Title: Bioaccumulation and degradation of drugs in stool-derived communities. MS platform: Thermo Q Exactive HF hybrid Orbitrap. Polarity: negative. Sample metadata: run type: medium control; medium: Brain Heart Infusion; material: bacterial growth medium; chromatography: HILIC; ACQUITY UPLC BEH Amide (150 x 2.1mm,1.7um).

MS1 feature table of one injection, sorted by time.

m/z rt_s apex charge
367.970 121 2.2e5 -
251.114 121 1.9e5 -
452.977 121 1.8e5 -
549.148 121 1.8e5 -
481.208 121 1.7e5 -
249.025 121 1.7e5 -
90.772 121 1.7e5 -
461.026 121 1.5e5 -
282.048 121 1.4e5 -
217.013 121 1.1e5 -
280.962 121 1.0e5 -
315.095 121 9.4e4 -
465.250 122 1.3e6 1
411.203 122 3.9e5 1
463.006 122 3.4e5 -
464.302 122 2.7e5 1
356.978 122 2.4e5 -
323.020 122 2.1e5 -
111.008 122 2.1e5 -
514.285 122 1.5e5 -
190.090 122 1.3e5 -
489.213 122 1.3e5 -
269.078 122 1.0e5 -
316.938 122 9.4e4 -
327.145 122 7.9e5 1
210.044 122 6.2e5 -
151.061 122 4.4e5 -
361.151 122 4.0e5 1
473.146 122 2.8e5 1
392.088 122 2.1e5 -
343.125 122 1.8e5 -
417.214 122 1.4e5 1
185.045 122 1.1e5 -
362.097 123 5.7e5 -
443.156 123 5.2e5 1
248.971 123 3.0e5 -
190.072 123 1.4e5 -
265.054 123 1.3e5 -
222.044 123 1.0e5 -
217.030 123 1.3e6 1
242.052 123 1.1e6 1
439.161 123 3.5e5 1
264.088 123 3.3e5 -
172.109 123 2.4e5 -
463.234 123 1.7e5 -
325.983 123 1.4e5 -
360.117 123 1.4e5 -
181.000 123 1.4e5 -
295.054 123 1.3e5 -
243.048 123 1.3e5 -
415.198 123 1.2e5 -
302.115 123 1.3e6 1
246.044 123 5.4e5 -
270.977 123 3.1e5 -
495.297 123 3.0e5 1
142.050 123 1.8e5 -
294.046 123 1.6e5 -
289.104 123 1.3e5 -
216.029 123 1.0e5 -
218.013 123 9.6e4 -
174.933 124 5.2e5 -
413.219 124 3.3e5 1
218.105 124 2.1e5 -
352.100 124 1.3e5 -
325.081 124 1.3e5 -
183.016 124 1.2e5 -
142.995 124 1.1e5 -
403.097 124 9.7e4 -
170.996 124 1.2e6 -
130.943 124 1.9e5 -
165.022 124 1.5e5 -
509.276 124 1.3e5 -
204.944 124 1.1e5 -
397.114 124 9.2e4 -
203.997 125 1.1e6 1
339.109 125 1.4e5 -
224.866 125 1.4e5 -
174.956 125 1.2e5 -
253.083 125 1.2e6 1
276.055 125 9.1e5 -
528.264 125 3.0e5 1
467.193 125 1.2e5 -
157.014 125 1.2e5 -
283.069 126 2.4e5 -
352.141 126 1.1e5 -
350.056 126 9.7e4 -
421.137 126 9.3e4 -
154.036 126 9.2e4 -
164.904 126 2.2e5 -
259.076 126 9.9e4 -
211.082 126 9.6e4 -
112.963 127 3.4e5 -
240.051 127 1.7e5 -
230.103 127 1.2e5 -
189.931 127 1.2e5 -
144.045 127 1.4e6 -
287.960 127 2.7e5 -
159.029 127 1.3e5 -
165.019 127 1.3e5 -
365.088 127 1.3e5 -
244.155 127 1.2e5 -
152.082 127 1.2e5 -
479.229 127 1.0e5 -
277.931 127 9.7e4 -
112.990 127 9.6e4 -
313.908 127 9.2e4 -
267.074 127 3.7e5 -
233.104 127 2.6e5 -
359.135 127 2.1e5 -
370.080 127 2.0e5 -
463.235 127 1.3e5 -
232.976 128 3.6e5 -
102.948 128 3.3e5 -
327.109 128 2.0e5 -
336.859 128 1.5e5 -
244.032 128 1.4e5 -
295.030 128 1.3e6 1
363.081 128 5.6e5 -
295.082 128 4.8e5 1
217.035 128 4.5e5 -
209.066 128 3.8e5 -
443.156 128 2.6e5 -
326.967 128 1.6e5 -
199.038 128 1.5e5 -
401.146 128 1.3e5 -
269.055 128 1.1e5 -
397.151 128 9.5e4 -
410.082 128 9.3e4 -
139.984 129 4.1e5 -
112.962 129 3.1e5 -
235.998 129 2.9e5 -
203.067 129 2.3e5 -
175.051 129 2.1e5 -
347.071 129 1.3e5 -
144.943 129 1.3e5 -
368.108 129 1.2e5 -
250.072 129 1.1e5 -
244.575 129 1.0e5 -
227.067 129 1.0e5 -
204.124 129 9.7e4 -
187.024 129 2.6e5 -
226.978 129 1.9e5 -
286.027 129 1.7e5 -
258.916 129 1.4e5 -
273.146 129 1.3e5 -
368.172 129 1.3e5 -
186.035 129 1.3e5 -
385.115 129 1.2e5 -
283.104 129 1.2e5 -
319.084 129 1.2e5 -
353.088 129 1.1e5 -
364.102 129 1.0e5 -
341.088 129 9.7e4 -
383.099 129 8.1e5 1
178.037 129 6.0e5 -
481.245 129 3.7e5 1
165.076 129 3.3e5 -
162.022 129 2.0e5 -
188.933 129 1.9e5 -
445.208 129 1.8e5 -
325.093 130 9.8e5 1
299.077 130 1.8e5 -
340.836 130 1.5e5 1
201.053 130 1.5e5 -
303.109 130 1.4e5 -
383.171 130 1.3e5 -
118.029 130 1.2e5 -
342.031 130 1.8e5 -
387.167 130 1.6e5 -
268.083 130 1.2e5 -
112.990 130 1.1e5 -
453.177 130 9.9e4 -
315.073 130 9.9e4 -
370.137 130 9.7e4 -
61.987 131 1.2e6 -
433.208 131 1.0e6 1
131.034 131 5.5e5 1
195.033 131 5.2e5 -
240.911 131 3.5e5 -
140.985 131 2.7e5 -
386.842 131 2.7e5 1
431.193 131 2.4e5 1
298.042 131 1.1e5 -
119.049 131 1.0e5 -
163.039 131 1.0e5 -
385.187 131 9.5e4 -
134.864 131 3.4e5 -
262.909 131 2.6e5 -
327.962 131 2.0e5 -
264.905 131 1.5e5 -
453.141 131 1.5e5 -
185.022 131 1.4e5 -
136.862 131 1.3e5 -
239.044 131 1.1e5 -
376.813 131 1.1e5 -
196.072 131 9.2e4 -
170.870 132 7.6e5 -
238.858 132 6.7e5 -
180.899 132 5.2e5 -
172.867 132 5.1e5 -
126.880 132 5.1e5 -
132.867 132 4.9e5 -
141.867 132 3.9e5 -
240.855 132 3.8e5 -
485.167 132 3.6e5 1
136.909 132 3.2e5 -
296.100 132 3.1e5 -
128.877 132 3.1e5 -
191.855 132 2.9e5 -
185.865 132 2.5e5 -
150.041 132 2.1e5 -
143.864 132 1.9e5 -
353.910 132 1.5e5 -
200.881 132 1.4e5 -
317.933 132 1.1e5 -
139.003 132 1.1e5 -
182.896 132 1.6e5 -
317.830 132 1.4e5 -
198.808 132 7.3e5 -
179.840 132 6.3e5 -
209.834 132 5.7e5 -
197.757 132 5.1e5 -
195.761 132 4.2e5 -
332.077 132 2.0e5 -
369.119 132 1.6e5 -
207.087 132 1.4e5 -
92.927 133 1.4e6 -
94.924 133 9.6e5 -
411.203 133 9.4e5 -
189.981 133 9.1e5 -
256.822 133 7.8e5 -
253.827 133 6.7e5 -
125.872 133 5.0e5 -
342.156 133 4.7e5 -
162.828 133 4.5e5 -
108.901 133 4.2e5 -
151.060 133 4.1e5 -
197.860 133 3.9e5 -
248.023 133 3.8e5 -
297.869 133 3.4e5 -
299.866 133 3.0e5 -
110.898 133 3.0e5 -
197.066 133 3.0e5 -
160.269 133 2.6e5 -
479.229 133 2.5e5 -
163.424 133 2.5e5 -
260.816 133 2.4e5 -
447.179 133 2.3e5 -
162.256 133 2.1e5 -
389.182 133 2.0e5 -
96.921 133 1.8e5 -
385.150 133 1.7e5 -
343.104 133 1.4e5 -
389.219 133 1.4e5 -
395.112 133 1.3e5 -
451.124 133 1.3e5 -
259.049 133 1.2e5 -
383.135 133 1.2e5 -
64.454 133 1.1e5 -
386.065 133 1.3e6 -
160.833 133 1.0e6 -
162.846 133 9.1e5 -
198.040 133 8.6e5 -
369.083 133 8.5e5 1
359.135 133 8.3e5 1
335.135 133 8.0e5 -
142.025 133 8.0e5 -
164.875 133 7.4e5 -
319.059 133 6.7e5 -
160.848 133 6.5e5 -
159.845 133 5.9e5 -
341.088 133 5.6e5 -
164.799 133 5.3e5 -
363.166 133 4.8e5 -
349.070 133 4.7e5 -
545.217 133 4.7e5 -
276.091 133 4.2e5 -
221.903 133 3.8e5 -
325.093 133 3.6e5 -
138.981 133 3.4e5 -
509.240 133 2.8e5 -
321.056 133 2.6e5 -
180.052 133 2.6e5 -
161.417 133 2.5e5 -
296.063 133 2.4e5 -
223.072 133 2.3e5 -
505.266 133 2.2e5 -
334.133 133 2.0e5 -
128.998 133 1.9e5 -
230.103 133 1.8e5 -
355.104 133 1.7e5 -
234.017 133 1.7e5 -
180.066 133 1.6e5 -
365.088 133 1.6e5 -
259.824 133 1.4e5 -
299.016 133 1.4e5 -
285.001 133 1.3e5 -
263.104 133 1.3e5 -
177.913 133 1.2e5 -
80.974 134 9.9e5 -
264.088 134 9.1e5 -
96.969 134 7.3e5 -
189.035 134 6.3e5 -
220.065 134 6.3e5 -
287.078 134 5.2e5 -
140.009 134 4.1e5 -
388.062 134 3.9e5 -
157.036 134 3.0e5 -
193.035 134 2.8e5 -
168.832 134 2.5e5 -
276.055 134 2.3e5 -
172.842 134 2.3e5 -
217.029 134 2.3e5 -
97.003 134 2.2e5 -
174.839 134 2.2e5 -
329.124 134 2.1e5 -
452.193 134 2.0e5 -
184.013 134 1.9e5 -
371.135 134 1.7e5 -
175.024 134 1.3e5 -
222.088 134 1.0e5 -
208.934 134 1.2e6 -
215.033 134 6.7e5 -
210.931 134 5.8e5 -
72.942 134 4.5e5 -
339.072 134 3.9e5 -
180.859 134 2.3e5 -
194.045 134 2.2e5 -
164.826 134 2.1e5 -
375.130 134 2.0e5 -
379.104 134 1.5e5 -
439.161 134 1.3e6 1
153.868 134 6.6e5 -
70.945 134 6.3e5 -
140.975 134 5.0e5 -
511.292 134 5.0e5 -
87.972 134 3.9e5 -
323.044 134 2.3e5 -
157.862 134 1.9e5 -
174.861 134 1.8e5 -
178.858 134 1.8e5 -
172.061 134 1.6e5 -
136.891 134 1.5e5 -
123.949 134 1.3e5 -
525.270 134 1.2e5 -
134.894 135 5.4e5 -
195.976 135 4.6e5 -
353.088 135 4.4e5 -
142.972 135 4.4e5 -
178.054 135 4.3e5 -
155.865 135 4.1e5 -
89.969 135 3.2e5 -
193.979 135 2.6e5 -
191.816 135 1.8e5 -
144.969 135 1.6e5 -
265.851 135 1.6e5 -
176.858 135 1.2e5 -
82.971 135 1.2e6 -
196.028 135 1.2e6 -
322.070 135 2.6e5 -
172.957 135 2.3e5 -
177.859 135 2.0e5 -
280.071 135 1.9e5 -
357.083 136 1.3e6 -
165.005 136 9.0e5 -
311.078 136 7.8e5 -
158.093 136 2.3e5 -
170.833 136 1.5e5 -
191.019 136 1.2e6 -
117.019 136 7.6e5 -
183.028 136 7.2e5 -
254.067 136 6.4e5 -
94.980 136 5.8e5 -
156.847 136 5.8e5 -
152.002 136 5.0e5 -
168.030 136 4.2e5 -
331.103 136 3.9e5 -
361.151 136 3.8e5 -
178.050 136 3.5e5 -
132.946 136 2.8e5 -
145.050 136 2.6e5 -
199.857 136 2.4e5 -
142.050 136 1.5e5 -
393.119 136 1.4e5 -
267.010 136 1.3e5 -
256.059 136 9.3e4 -
379.117 137 1.4e6 -
495.224 137 1.1e6 -
258.819 137 1.0e6 -
253.827 137 8.8e5 -
164.796 137 8.0e5 -
75.008 137 7.9e5 -
381.133 137 6.8e5 -
299.077 137 6.7e5 -
261.813 137 6.2e5 -
196.811 137 5.6e5 -
381.050 137 5.0e5 -
298.043 137 4.9e5 -
341.088 137 4.6e5 -
335.054 137 4.5e5 -
